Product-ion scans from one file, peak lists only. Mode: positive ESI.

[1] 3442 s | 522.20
Tall [> 30 %]: 522.200
